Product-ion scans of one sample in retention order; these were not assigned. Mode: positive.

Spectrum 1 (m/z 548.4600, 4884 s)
{"peak_list": [[97.064,3],[100.112,100],[101.116,12],[110.061,4],[149.133,4],[174.813,4],[176.933,4],[246.849,3],[264.089,3],[281.187,3],[284.817,3],[306.143,5],[403.433,4],[459.036,3],[516.127,4],[548.464,9]]}

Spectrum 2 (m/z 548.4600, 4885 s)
{"peak_list": [[305.184,11],[306.138,10],[341.286,11],[345.221,6],[353.163,5],[418.258,15],[420.331,5],[448.299,13],[449.353,43],[460.660,6],[474.414,7],[475.456,15],[487.421,6],[488.421,23],[490.356,22],[490.988,9],[493.296,5],[505.452,5],[513.358,8],[530.466,100],[531.493,65],[540.060,10]]}

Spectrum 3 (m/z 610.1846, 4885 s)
{"peak_list": [[95.085,2],[100.112,9],[147.066,2],[149.045,40],[167.056,12],[221.084,51],[225.043,4],[239.095,26],[267.000,13],[268.978,5],[281.051,31],[283.263,22],[285.010,100],[299.062,41],[311.296,3],[326.965,5],[341.021,2],[344.976,16],[355.070,76],[400.986,24],[415.038,5],[418.996,17]]}

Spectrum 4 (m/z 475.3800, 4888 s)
{"peak_list": [[99.097,9],[141.020,17],[149.012,8],[155.118,10],[169.128,8],[237.040,7],[238.056,9],[239.111,9],[289.225,21],[303.260,12],[307.195,9],[313.160,6],[317.195,16],[321.300,9],[335.309,10],[363.244,10],[387.272,13],[415.309,10],[417.426,9],[419.257,100],[457.333,69],[458.273,14]]}

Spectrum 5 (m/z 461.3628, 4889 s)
{"peak_list": [[97.051,2],[100.112,7],[101.116,5],[149.023,100],[157.878,3],[167.033,4],[195.099,3],[215.914,3],[232.169,2],[255.122,8],[269.136,4],[307.150,2],[329.161,3],[336.748,2],[378.812,2],[387.171,10],[419.197,2],[441.656,3]]}

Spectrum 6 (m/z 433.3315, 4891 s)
{"peak_list": [[85.118,31],[99.058,14],[127.080,57],[141.036,67],[148.952,20],[208.947,5],[210.883,5],[239.191,3],[275.042,100],[289.125,96],[293.128,29],[307.138,24],[318.881,12],[320.828,62],[321.852,4],[322.851,48],[323.762,3],[373.101,3],[375.380,3],[414.420,4],[415.332,20],[416.280,9]]}

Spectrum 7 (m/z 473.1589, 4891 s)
{"peak_list": [[100.113,3],[103.076,14],[104.079,3],[116.968,19],[123.042,5],[134.978,3],[167.153,2],[181.083,4],[195.036,100],[197.079,2],[207.101,2],[209.079,5],[237.083,36],[255.119,7],[267.121,6],[281.138,3],[325.160,3],[330.655,2],[341.158,3],[361.158,11],[399.195,3],[417.219,16]]}

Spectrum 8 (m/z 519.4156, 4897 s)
{"peak_list": [[195.049,5],[253.103,6],[255.104,8],[349.163,5],[371.321,7],[387.234,5],[419.305,6],[420.346,8],[431.402,10],[443.386,8],[445.307,11],[459.421,26],[460.412,5],[461.284,23],[473.577,6],[475.377,6],[477.464,8],[483.421,11],[500.484,5],[501.420,100],[502.336,29],[503.284,8]]}

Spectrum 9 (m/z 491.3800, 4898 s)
{"peak_list": [[123.119,4],[329.243,5],[333.330,4],[359.238,4],[361.325,5],[389.361,3],[391.289,5],[392.326,8],[403.184,18],[417.367,5],[431.337,22],[433.323,9],[435.220,13],[445.514,4],[446.424,5],[447.304,4],[449.426,4],[450.123,7],[455.320,10],[473.354,100],[474.312,18],[482.839,8]]}

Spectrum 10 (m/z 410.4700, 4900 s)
{"peak_list": [[100.108,10],[123.010,5],[152.089,6],[164.109,6],[216.952,74],[350.164,33],[351.176,17],[352.238,10],[364.361,6],[365.368,6],[368.297,6],[369.192,6],[374.421,9],[375.285,6],[392.304,100],[393.247,53]]}

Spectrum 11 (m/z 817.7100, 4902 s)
{"peak_list": [[184.015,100],[184.964,17],[185.906,7],[519.153,2],[632.561,5],[676.626,3],[677.658,3],[693.559,3],[699.686,2],[729.832,3],[743.573,3],[755.741,3],[757.628,6],[758.739,6],[759.846,6],[771.834,4],[774.291,3],[781.692,4],[782.653,2],[798.796,7],[799.772,50],[800.773,7]]}

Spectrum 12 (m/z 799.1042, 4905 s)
{"peak_list": [[100.113,9],[146.982,22],[184.074,100],[195.032,5],[222.844,5],[296.354,4],[314.927,6],[399.431,4],[409.074,5],[429.066,28],[484.760,4],[593.586,11],[731.288,5],[739.559,18],[744.706,4],[792.557,5]]}

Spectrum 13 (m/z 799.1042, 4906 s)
{"peak_list": [[184.059,25],[429.082,9],[525.383,6],[657.791,17],[669.537,7],[677.708,5],[687.604,7],[710.658,6],[711.732,7],[725.676,6],[737.527,10],[738.950,12],[739.707,100],[740.647,43],[741.666,11],[755.627,17],[756.650,9],[762.820,6],[763.782,7],[780.740,33],[781.832,55],[782.826,7]]}

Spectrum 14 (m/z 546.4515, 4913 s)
{"peak_list": [[447.304,100],[527.809,2],[528.554,17],[529.388,15]]}

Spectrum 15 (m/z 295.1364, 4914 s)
{"peak_list": [[111.099,4],[123.052,11],[137.071,7],[149.099,9],[159.107,3],[167.120,4],[177.042,6],[179.108,5],[193.195,4],[195.185,5],[207.101,4],[219.215,5],[221.081,9],[235.112,19],[237.042,100],[241.265,4],[249.175,10],[253.056,7],[259.223,11],[267.248,6],[277.177,91],[278.153,8]]}

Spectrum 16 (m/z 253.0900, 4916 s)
{"peak_list": [[123.139,5],[155.068,2],[165.170,2],[168.984,5],[175.158,2],[177.116,4],[179.086,3],[193.031,16],[195.063,18],[196.134,4],[197.102,4],[207.172,6],[210.957,100],[217.188,11],[225.166,3],[235.120,45],[236.138,4]]}

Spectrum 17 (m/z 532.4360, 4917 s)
{"peak_list": [[181.130,3],[329.180,3],[391.372,4],[402.294,3],[405.429,4],[433.435,36],[447.308,3],[456.399,3],[458.170,8],[472.336,11],[473.395,4],[474.476,7],[476.475,5],[486.128,3],[487.394,6],[488.476,5],[497.512,5],[513.519,3],[514.480,51],[515.377,100],[516.423,3],[523.749,3]]}

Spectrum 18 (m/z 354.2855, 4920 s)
{"peak_list": [[103.073,100],[175.034,68],[336.410,7],[337.209,30]]}

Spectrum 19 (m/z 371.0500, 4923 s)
{"peak_list": [[106.133,3],[111.036,4],[128.993,22],[146.989,20],[195.008,20],[237.081,5],[239.222,4],[241.063,21],[255.152,4],[259.130,69],[268.221,10],[269.027,6],[283.115,4],[295.021,10],[309.295,4],[311.189,13],[313.111,7],[328.975,100],[352.367,8],[353.228,37],[354.245,7],[355.063,50]]}

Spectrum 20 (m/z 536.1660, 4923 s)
{"peak_list": [[100.112,6],[147.066,3],[149.045,56],[167.055,13],[221.085,11],[223.064,11],[225.044,4],[239.095,6],[281.052,75],[299.062,100],[320.921,2],[326.966,6],[341.018,10],[344.977,22],[355.071,2],[359.029,15],[415.037,43],[417.857,9],[476.871,8],[503.108,2]]}

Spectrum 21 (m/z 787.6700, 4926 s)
{"peak_list": [[183.985,100],[545.633,2],[646.835,2],[713.565,4],[727.678,10],[728.705,5],[729.659,4],[743.598,4],[752.745,3],[769.691,46],[770.754,4]]}

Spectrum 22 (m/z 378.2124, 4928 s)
{"peak_list": [[97.032,24],[99.118,13],[111.139,10],[113.032,19],[115.047,12],[123.154,13],[248.179,11],[289.303,15],[290.158,8],[318.192,25],[319.214,12],[320.267,16],[321.297,7],[322.357,10],[334.289,7],[336.298,18],[342.424,13],[343.275,15],[359.362,27],[360.280,100],[361.242,76],[362.252,7]]}

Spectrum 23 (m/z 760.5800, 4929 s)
{"peak_list": [[183.977,100],[185.053,3],[280.981,16],[282.090,7],[282.944,9],[340.958,3],[355.046,3],[429.188,4],[430.130,4],[431.061,11],[503.169,4],[504.088,7],[505.191,17],[506.198,3],[619.591,7],[700.658,5],[702.581,3],[703.391,3],[724.792,3],[742.008,6],[742.719,27],[743.602,14]]}

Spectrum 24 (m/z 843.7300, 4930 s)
{"peak_list": [[184.022,100],[311.224,3],[393.094,10],[394.169,3],[563.663,3],[625.219,3],[657.784,3],[660.834,3],[685.642,4],[701.699,3],[711.592,2],[713.590,4],[755.564,3],[758.603,10],[766.596,4],[781.850,5],[783.699,19],[784.628,10],[785.732,4],[807.790,5],[825.891,64],[826.653,6]]}

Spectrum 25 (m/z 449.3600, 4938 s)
{"peak_list": [[85.111,24],[99.102,16],[141.036,74],[142.130,54],[143.054,11],[149.039,6],[289.064,40],[290.102,91],[291.106,100],[307.240,6],[308.218,25],[309.157,28],[347.172,4],[361.301,5],[389.369,16],[391.284,13],[392.896,4],[413.370,10],[430.468,5],[431.349,73],[432.422,10],[433.057,11]]}

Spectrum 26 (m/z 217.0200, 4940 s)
{"peak_list": [[111.127,5],[115.062,5],[119.031,3],[129.092,6],[143.153,4],[147.011,6],[155.076,34],[156.099,3],[157.055,100],[158.024,15],[159.147,13],[161.111,3],[171.066,4],[173.098,49],[175.150,21],[175.968,46],[181.174,4],[182.189,3],[185.063,4],[189.220,11],[199.074,56],[200.023,4]]}

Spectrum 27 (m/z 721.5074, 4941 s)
{"peak_list": [[100.113,5],[108.094,2],[114.083,2],[116.872,3],[184.073,100],[185.077,14],[255.119,3],[263.085,3],[284.742,2],[313.175,2],[351.082,3],[502.873,2],[507.585,2],[580.397,2],[590.461,2],[599.004,2],[619.525,2],[678.819,2]]}

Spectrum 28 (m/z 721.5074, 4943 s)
{"peak_list": [[183.974,83],[385.302,15],[463.397,13],[469.488,16],[517.371,13],[539.334,16],[547.457,14],[579.438,15],[589.452,15],[591.361,16],[605.483,14],[623.635,41],[633.515,12],[661.501,87],[662.740,13],[663.658,37],[675.454,13],[677.512,20],[686.686,17],[702.653,22],[703.566,100],[704.447,27]]}

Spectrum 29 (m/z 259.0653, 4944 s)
{"peak_list": [[109.049,9],[124.018,4],[147.110,9],[149.149,5],[156.815,21],[170.149,4],[175.148,26],[181.106,11],[185.096,6],[187.237,6],[189.129,4],[199.149,30],[201.089,23],[203.243,12],[217.056,72],[223.198,8],[224.115,7],[227.187,4],[229.230,4],[231.139,9],[241.202,100],[242.151,29]]}

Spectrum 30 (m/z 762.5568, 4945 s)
{"peak_list": [[184.001,41],[577.557,3],[607.377,8],[663.450,100],[664.536,2],[744.058,3],[744.848,5],[745.751,3]]}

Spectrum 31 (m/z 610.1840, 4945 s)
{"peak_list": [[100.112,5],[149.045,17],[167.055,3],[221.084,26],[225.043,3],[239.095,13],[266.999,5],[281.051,15],[283.263,8],[285.010,30],[299.062,19],[311.293,3],[344.976,6],[355.070,100],[400.985,10],[415.037,9],[418.996,6]]}

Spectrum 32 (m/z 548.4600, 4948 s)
{"peak_list": [[227.054,8],[305.206,11],[306.186,14],[417.329,14],[418.329,14],[431.000,8],[447.844,9],[448.450,22],[449.439,64],[460.501,11],[475.415,33],[488.503,32],[489.477,16],[490.389,27],[491.309,24],[493.403,16],[512.967,18],[513.626,10],[529.900,19],[530.534,100],[531.442,58],[539.358,17]]}

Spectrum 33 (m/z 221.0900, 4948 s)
{"peak_list": [[90.953,1],[102.953,2],[104.968,6],[116.968,4],[118.984,55],[132.999,3],[136.994,1],[160.927,3],[161.031,41],[179.041,13],[221.088,100]]}

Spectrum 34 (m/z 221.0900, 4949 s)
{"peak_list": [[101.102,2],[111.145,3],[121.022,2],[123.080,3],[125.113,3],[130.964,3],[133.069,3],[137.139,4],[147.124,4],[153.137,3],[161.026,36],[162.112,3],[163.092,24],[165.063,6],[175.186,14],[179.155,15],[193.208,8],[203.087,100],[204.042,11]]}

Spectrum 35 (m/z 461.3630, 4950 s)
{"peak_list": [[100.112,8],[123.118,3],[127.915,3],[132.117,2],[136.117,2],[149.023,100],[167.033,3],[181.083,3],[195.030,3],[195.098,3],[195.158,2],[255.121,9],[269.135,4],[276.347,2],[313.161,3],[329.156,3],[372.064,2],[387.171,8],[389.248,4],[421.477,2],[445.011,3],[461.359,14]]}

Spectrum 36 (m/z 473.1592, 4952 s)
{"peak_list": [[100.112,5],[101.115,2],[103.076,14],[104.079,3],[109.101,3],[116.968,21],[123.042,5],[123.081,3],[167.155,4],[181.083,3],[195.036,100],[195.098,4],[209.078,3],[237.083,40],[255.119,6],[267.120,9],[281.138,2],[296.941,5],[325.164,3],[341.160,7],[361.159,11],[417.219,16]]}

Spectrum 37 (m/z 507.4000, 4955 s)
{"peak_list": [[271.115,2],[307.214,4],[321.357,2],[335.368,2],[351.423,2],[363.425,3],[407.199,3],[419.376,7],[431.412,5],[433.445,4],[445.401,3],[447.255,18],[448.288,7],[449.262,12],[450.049,22],[462.205,51],[463.312,5],[471.433,10],[472.392,3],[475.550,3],[489.378,100],[490.398,16]]}

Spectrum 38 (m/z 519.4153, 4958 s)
{"peak_list": [[195.080,6],[255.072,7],[281.152,7],[313.231,8],[387.237,6],[403.346,7],[420.379,8],[431.348,8],[443.322,8],[445.311,16],[457.481,7],[459.331,26],[461.387,17],[462.418,7],[477.394,6],[483.331,9],[484.339,6],[500.474,15],[501.462,100],[502.354,17],[503.294,9],[510.975,5]]}

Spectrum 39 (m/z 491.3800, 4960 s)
{"peak_list": [[123.067,5],[194.995,5],[254.982,4],[337.254,5],[377.280,4],[391.291,5],[392.243,11],[403.346,14],[417.283,12],[429.369,6],[431.337,25],[433.322,16],[434.345,4],[435.212,17],[436.251,5],[445.416,6],[449.804,7],[455.102,10],[473.330,100],[474.314,13],[475.000,4],[483.015,10]]}

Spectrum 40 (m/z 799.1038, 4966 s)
{"peak_list": [[99.943,5],[100.112,14],[123.041,7],[146.982,18],[173.898,5],[184.073,100],[206.156,5],[272.905,5],[314.921,8],[342.865,6],[429.065,36],[443.159,5],[487.214,6],[525.157,6],[643.992,6],[693.025,6],[739.562,26],[740.568,9],[781.723,6]]}

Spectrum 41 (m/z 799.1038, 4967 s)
{"peak_list": [[184.098,21],[411.178,5],[429.201,6],[523.777,6],[547.271,7],[569.394,6],[605.214,7],[657.755,21],[711.816,8],[725.652,6],[737.033,5],[737.880,6],[739.596,100],[740.706,37],[741.739,9],[754.724,6],[755.665,13],[756.665,6],[763.751,11],[780.702,17],[781.735,69],[790.521,5]]}

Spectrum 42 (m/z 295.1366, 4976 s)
{"peak_list": [[123.075,7],[125.048,3],[149.033,10],[151.150,3],[157.106,3],[177.108,5],[181.104,4],[191.125,3],[193.173,5],[195.115,5],[207.095,6],[221.100,8],[235.078,14],[237.041,100],[237.827,5],[249.113,8],[253.150,8],[259.157,11],[267.130,6],[276.189,4],[277.151,94],[278.089,10]]}

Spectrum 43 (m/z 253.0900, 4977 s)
{"peak_list": [[123.099,5],[125.168,2],[141.121,2],[151.089,4],[165.125,2],[169.052,9],[175.171,2],[177.074,3],[179.105,4],[193.071,15],[195.037,24],[197.041,4],[207.217,8],[210.967,100],[211.777,4],[217.168,16],[235.158,64]]}

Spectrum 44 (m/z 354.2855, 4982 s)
{"peak_list": [[103.092,100],[175.098,70],[336.380,8],[337.270,33]]}

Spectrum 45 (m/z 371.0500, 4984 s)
{"peak_list": [[100.044,4],[106.025,6],[110.958,5],[128.944,29],[146.971,22],[195.004,21],[237.104,4],[241.133,28],[255.208,5],[259.103,84],[268.268,7],[295.017,10],[297.204,4],[311.120,14],[313.182,7],[325.277,4],[328.354,4],[328.980,100],[352.255,11],[353.167,41],[354.227,8],[355.065,50]]}

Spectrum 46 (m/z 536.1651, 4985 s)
{"peak_list": [[100.112,5],[147.066,3],[149.045,57],[167.056,15],[221.084,13],[223.064,11],[225.043,4],[239.095,5],[281.051,79],[299.062,100],[302.909,2],[320.921,3],[326.966,6],[341.018,10],[344.977,23],[355.071,2],[359.029,17],[415.037,46],[417.858,10],[476.871,9],[503.108,2]]}

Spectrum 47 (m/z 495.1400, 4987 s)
{"peak_list": [[259.065,100],[383.141,8],[439.204,24]]}

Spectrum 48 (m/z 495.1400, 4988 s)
{"peak_list": [[259.011,100],[435.388,5],[437.299,2],[439.241,36],[476.379,5],[477.451,11]]}

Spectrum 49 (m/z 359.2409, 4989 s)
{"peak_list": [[123.070,6],[137.037,6],[211.070,13],[213.145,7],[221.214,11],[229.227,6],[231.177,6],[237.184,8],[247.223,15],[255.199,15],[267.140,6],[271.176,25],[285.236,13],[299.253,29],[301.155,9],[313.335,8],[314.240,6],[317.196,9],[318.090,6],[323.136,8],[341.237,100],[342.301,41]]}

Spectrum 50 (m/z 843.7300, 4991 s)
{"peak_list": [[183.980,100],[185.031,3],[393.078,9],[394.076,3],[655.502,5],[658.502,6],[697.780,3],[729.566,4],[755.687,9],[758.731,10],[769.771,4],[781.911,5],[783.607,20],[784.905,4],[785.755,8],[797.871,4],[799.548,5],[807.739,8],[813.711,3],[825.789,75],[826.564,5],[827.189,6]]}

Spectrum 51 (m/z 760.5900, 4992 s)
{"peak_list": [[184.005,100],[185.096,3],[281.052,10],[282.040,7],[283.043,6],[340.927,4],[355.087,3],[429.186,6],[430.153,3],[431.158,7],[503.273,4],[504.193,7],[505.186,15],[506.250,3],[619.806,6],[672.600,3],[700.697,5],[702.807,4],[714.620,3],[742.157,4],[742.774,19],[743.743,7]]}

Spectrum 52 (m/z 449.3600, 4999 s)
{"peak_list": [[85.103,27],[86.050,11],[99.064,16],[100.099,9],[141.022,69],[142.052,51],[143.041,14],[289.084,35],[290.160,95],[291.137,100],[308.179,26],[309.179,31],[347.282,6],[349.225,7],[361.346,8],[389.279,22],[391.375,6],[413.397,8],[430.721,6],[431.338,68],[432.299,11],[433.100,11]]}

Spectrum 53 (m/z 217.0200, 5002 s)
{"peak_list": [[111.126,5],[115.062,7],[119.140,7],[129.016,9],[130.114,4],[132.931,6],[135.116,4],[140.131,5],[141.188,6],[143.180,5],[155.063,43],[155.985,7],[157.091,100],[158.123,33],[161.111,7],[173.042,59],[175.057,15],[175.985,68],[185.220,14],[188.006,4],[199.140,96],[200.067,9]]}

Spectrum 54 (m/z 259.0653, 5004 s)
{"peak_list": [[115.132,5],[123.001,5],[129.096,5],[153.136,4],[156.972,22],[164.081,5],[177.212,8],[179.090,6],[185.127,20],[199.073,26],[201.116,15],[203.106,12],[213.162,20],[214.107,11],[215.190,8],[217.061,100],[223.178,22],[224.219,9],[240.210,14],[241.194,53],[242.214,53],[245.275,7]]}

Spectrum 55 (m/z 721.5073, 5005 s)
{"peak_list": [[183.975,68],[445.040,14],[473.393,16],[475.388,17],[485.431,11],[517.291,23],[533.496,14],[537.447,14],[589.480,24],[591.441,17],[597.595,20],[633.447,18],[645.755,14],[647.555,17],[661.521,65],[663.558,43],[675.695,21],[685.736,18],[689.678,11],[702.863,22],[703.604,100],[704.670,22]]}

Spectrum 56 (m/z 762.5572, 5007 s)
{"peak_list": [[183.957,34],[577.580,3],[607.481,7],[663.462,100],[744.757,6],[745.793,3]]}

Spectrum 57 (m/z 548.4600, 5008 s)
{"peak_list": [[305.206,13],[306.281,13],[417.370,9],[418.304,17],[435.207,6],[448.347,8],[449.370,33],[460.374,13],[463.018,9],[467.271,6],[475.397,16],[485.808,7],[488.495,16],[489.377,13],[490.315,11],[491.384,13],[505.421,8],[512.340,10],[513.381,16],[530.490,100],[531.363,54],[537.223,7]]}

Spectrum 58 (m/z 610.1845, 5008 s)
{"peak_list": [[95.086,3],[100.112,7],[147.066,3],[149.045,42],[167.056,9],[221.085,50],[225.043,7],[239.095,24],[255.232,3],[266.999,16],[268.979,4],[281.052,35],[283.263,20],[285.010,100],[299.062,41],[311.293,3],[326.967,3],[344.977,16],[355.070,80],[400.985,25],[415.037,7],[418.996,12]]}

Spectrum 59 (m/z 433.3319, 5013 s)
{"peak_list": [[85.103,29],[99.076,15],[127.086,59],[141.080,61],[148.977,16],[208.961,5],[211.009,8],[275.075,97],[289.055,100],[289.945,2],[293.130,27],[307.191,22],[318.974,8],[320.919,59],[321.959,4],[322.898,46],[373.161,4],[375.312,3],[414.433,2],[415.337,23],[416.250,7],[433.326,12]]}

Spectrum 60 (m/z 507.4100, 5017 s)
{"peak_list": [[225.007,5],[271.209,4],[335.189,5],[345.249,4],[347.223,6],[389.307,4],[419.326,8],[423.233,5],[429.524,4],[433.174,6],[445.443,5],[447.294,29],[448.487,16],[449.454,19],[450.098,25],[461.439,16],[462.388,64],[465.386,4],[471.423,18],[488.878,15],[489.497,100],[490.382,17]]}

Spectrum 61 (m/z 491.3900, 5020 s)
{"peak_list": [[211.074,4],[255.076,4],[319.206,4],[333.219,4],[361.303,4],[391.355,6],[392.407,12],[403.220,14],[417.324,9],[431.346,26],[432.345,5],[433.299,15],[435.209,21],[445.452,5],[446.373,4],[449.393,4],[450.070,6],[455.350,15],[463.471,4],[473.343,100],[474.395,20],[482.924,7]]}

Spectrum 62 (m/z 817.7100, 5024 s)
{"peak_list": [[184.002,100],[185.016,20],[186.115,4],[630.741,3],[632.772,6],[672.559,3],[676.774,4],[677.690,4],[683.930,4],[687.594,4],[719.578,3],[729.593,3],[743.735,4],[756.843,3],[757.738,12],[758.705,5],[759.792,8],[781.909,6],[783.694,3],[799.716,42],[800.741,8],[801.781,3]]}

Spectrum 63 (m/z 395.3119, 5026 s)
{"peak_list": [[109.098,13],[111.142,5],[123.135,10],[137.118,9],[151.163,14],[179.225,5],[233.272,7],[235.091,6],[279.241,5],[281.270,7],[307.242,7],[319.338,6],[321.082,10],[333.372,6],[335.260,28],[337.222,9],[349.350,6],[351.418,6],[353.300,5],[359.357,20],[377.352,100],[378.323,19]]}

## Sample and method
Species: Mus musculus
Instrument: LTQ Orbitrap Velos
Study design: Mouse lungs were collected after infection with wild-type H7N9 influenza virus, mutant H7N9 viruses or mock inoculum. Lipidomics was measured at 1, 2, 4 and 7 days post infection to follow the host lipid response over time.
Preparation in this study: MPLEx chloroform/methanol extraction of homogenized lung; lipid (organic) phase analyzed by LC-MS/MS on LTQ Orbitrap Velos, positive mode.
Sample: method: lipidomics LC-MS/MS positive mode, LTQ Orbitrap Velos; material: lung; time: 4 days
Title: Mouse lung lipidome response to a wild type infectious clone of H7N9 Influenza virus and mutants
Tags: omics, lipidomics, H7N9
Repository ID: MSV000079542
